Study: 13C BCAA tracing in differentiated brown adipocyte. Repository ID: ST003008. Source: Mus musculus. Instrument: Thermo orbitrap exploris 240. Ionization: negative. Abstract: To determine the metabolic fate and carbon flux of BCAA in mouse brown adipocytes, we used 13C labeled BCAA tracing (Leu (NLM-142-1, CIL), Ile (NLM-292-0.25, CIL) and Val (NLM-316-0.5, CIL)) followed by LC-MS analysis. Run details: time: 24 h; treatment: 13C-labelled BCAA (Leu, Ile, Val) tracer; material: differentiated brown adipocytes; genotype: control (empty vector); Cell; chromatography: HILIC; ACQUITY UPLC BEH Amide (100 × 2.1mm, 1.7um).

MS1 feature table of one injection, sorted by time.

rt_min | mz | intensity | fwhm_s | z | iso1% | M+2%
0.31 | 201.0712 | 9.4e4 | 6 | - | - | -
0.53 | 151.0612 | 3.6e5 | 1 | - | - | -
0.53 | 146.9084 | 1.1e6 | 1 | - | - | -
0.53 | 293.1797 | 7.8e5 | 1 | 1 | 13 | -
0.53 | 148.9065 | 5.6e5 | 1 | - | - | -
0.53 | 87.0087 | 3.9e5 | 1 | - | - | -
0.53 | 281.2488 | 3.8e5 | 3 | - | - | -
0.53 | 213.0557 | 3.8e5 | 1 | - | - | -
0.53 | 305.0821 | 3.4e5 | 1 | 1 | 22 | -
0.53 | 180.8786 | 3.3e5 | 1 | - | - | -
0.53 | 241.2174 | 2.8e5 | 3 | - | - | -
0.53 | 229.0506 | 2.1e5 | 1 | - | - | -
0.53 | 417.2102 | 1.9e5 | 3 | 1 | 29 | -
0.53 | 123.9021 | 1.7e5 | 1 | - | - | -
0.53 | 215.0329 | 1.6e5 | 1 | - | - | -
0.53 | 253.2174 | 1.6e5 | 4 | - | - | -
0.53 | 124.0074 | 1.4e5 | 1 | - | - | -
0.53 | 147.9466 | 1.2e5 | 4 | - | - | -
0.53 | 79.9569 | 1.2e5 | 3 | - | - | -
0.53 | 137.0244 | 1.2e5 | 2 | - | - | -
0.53 | 321.2107 | 1.2e5 | 1 | - | - | -
0.53 | 181.0255 | 1.1e5 | 1 | - | - | -
0.53 | 115.0401 | 1.0e5 | 3 | - | - | -
0.53 | 101.0244 | 9.8e4 | 1 | - | - | -
0.53 | 182.0095 | 8.9e4 | 2 | - | - | -
0.53 | 313.1915 | 8.6e4 | 3 | - | - | -
0.53 | 143.1078 | 8.0e4 | 4 | - | - | -
0.53 | 307.1950 | 7.8e4 | 1 | - | - | -
0.54 | 279.1637 | 1.1e6 | 1 | - | - | -
0.54 | 187.0070 | 1.1e6 | 1 | 1 | 9 | -
0.54 | 172.9914 | 7.9e5 | 1 | - | - | -
0.54 | 337.2363 | 7.6e5 | 2 | 1 | 19 | -
0.54 | 397.2262 | 7.5e5 | 1 | 1 | 15 | -
0.54 | 252.0735 | 5.8e5 | 1 | - | - | -
0.54 | 365.2669 | 5.4e5 | 2 | 1 | 21 | -
0.54 | 209.0852 | 5.1e5 | 1 | 1 | 11 | -
0.54 | 353.1998 | 5.0e5 | 1 | - | - | -
0.54 | 181.0539 | 4.8e5 | 1 | - | - | -
0.54 | 421.2263 | 4.0e5 | 1 | - | - | -
0.54 | 156.9908 | 4.0e5 | 4 | - | - | -
0.54 | 314.9389 | 3.9e5 | 2 | - | - | -
0.54 | 309.1745 | 3.8e5 | 2 | - | - | -
0.54 | 88.0040 | 3.8e5 | 4 | - | - | -
0.54 | 310.9022 | 3.8e5 | 8 | - | - | -
0.54 | 195.0696 | 3.6e5 | 1 | - | - | -
0.54 | 411.2419 | 3.3e5 | 1 | - | - | -
0.54 | 117.9287 | 3.3e5 | 4 | - | - | -
0.54 | 158.9391 | 3.2e5 | 12 | - | - | -
0.54 | 367.2156 | 2.8e5 | 1 | - | - | -
0.54 | 465.3044 | 2.7e5 | 1 | - | - | -
0.54 | 279.1272 | 2.6e5 | 3 | - | - | -
0.54 | 179.0561 | 2.6e5 | 4 | - | - | -
0.54 | 201.9662 | 2.5e5 | 2 | - | - | -
0.54 | 367.3575 | 2.2e5 | 3 | - | - | -
0.54 | 323.1901 | 2.0e5 | 1 | - | - | -
0.54 | 239.0774 | 2.0e5 | 5 | - | - | -
0.54 | 168.9893 | 2.0e5 | 1 | - | - | -
0.54 | 337.1328 | 1.9e5 | 1 | - | - | -
0.54 | 269.2486 | 1.9e5 | 1 | - | - | -
0.54 | 337.2060 | 1.7e5 | 1 | - | - | -
0.54 | 311.2959 | 1.5e5 | 3 | - | - | -
0.54 | 292.8916 | 1.5e5 | 7 | - | - | -
0.54 | 256.9612 | 1.5e5 | 9 | - | - | -
0.54 | 367.2306 | 1.5e5 | 2 | - | - | -
0.54 | 114.9342 | 1.5e5 | 4 | - | - | -
0.54 | 286.1353 | 1.4e5 | 1 | - | - | -
0.54 | 381.2313 | 1.2e5 | 1 | - | - | -
0.54 | 255.9921 | 1.2e5 | 2 | - | - | -
0.54 | 368.2412 | 1.1e5 | 1 | - | - | -
0.54 | 425.2576 | 1.1e5 | 1 | - | - | -
0.54 | 318.9333 | 1.0e5 | 2 | - | - | -
0.54 | 269.2124 | 1.0e5 | 4 | - | - | -
0.54 | 212.9793 | 1.0e5 | 1 | - | - | -
0.54 | 242.0518 | 9.7e4 | 1 | - | - | -
0.54 | 208.9346 | 9.2e4 | 5 | - | - | -
0.54 | 353.2093 | 8.6e4 | 3 | - | - | -
0.54 | 186.0455 | 8.5e4 | 5 | - | - | -
0.54 | 311.9017 | 8.5e4 | 4 | - | - | -
0.54 | 157.8725 | 8.3e4 | 1 | - | - | -
0.54 | 182.8931 | 8.1e4 | 1 | - | - | -
0.54 | 395.3893 | 8.0e4 | 3 | - | - | -
0.54 | 223.1009 | 7.7e4 | 1 | - | - | -
0.54 | 297.2437 | 7.6e4 | 1 | - | - | -
0.54 | 98.0247 | 7.6e4 | 3 | - | - | -
0.54 | 118.9269 | 7.3e4 | 6 | - | - | -
0.54 | 421.2027 | 5.3e5 | 3 | 1 | 26 | -
0.54 | 465.2891 | 5.0e5 | 2 | 1 | 31 | -
0.54 | 424.1772 | 4.2e5 | 2 | 1 | 21 | -
0.54 | 226.0181 | 4.1e5 | 2 | - | - | -
0.54 | 161.9136 | 3.6e5 | 5 | - | - | -
0.54 | 316.9361 | 3.0e5 | 2 | - | - | -
0.54 | 155.8742 | 2.7e5 | 2 | - | - | -
0.54 | 213.9638 | 2.5e5 | 2 | - | - | -
0.54 | 208.9406 | 2.3e5 | 2 | - | - | -
0.54 | 243.0333 | 2.1e5 | 3 | - | - | -
0.54 | 481.2993 | 2.0e5 | 3 | 1 | 37 | -
0.54 | 135.9711 | 1.8e5 | 13 | - | - | -
0.54 | 241.9684 | 1.3e5 | 3 | - | - | -
0.54 | 230.9969 | 1.2e5 | 2 | - | - | -
0.54 | 129.0305 | 1.2e5 | 1 | - | - | -
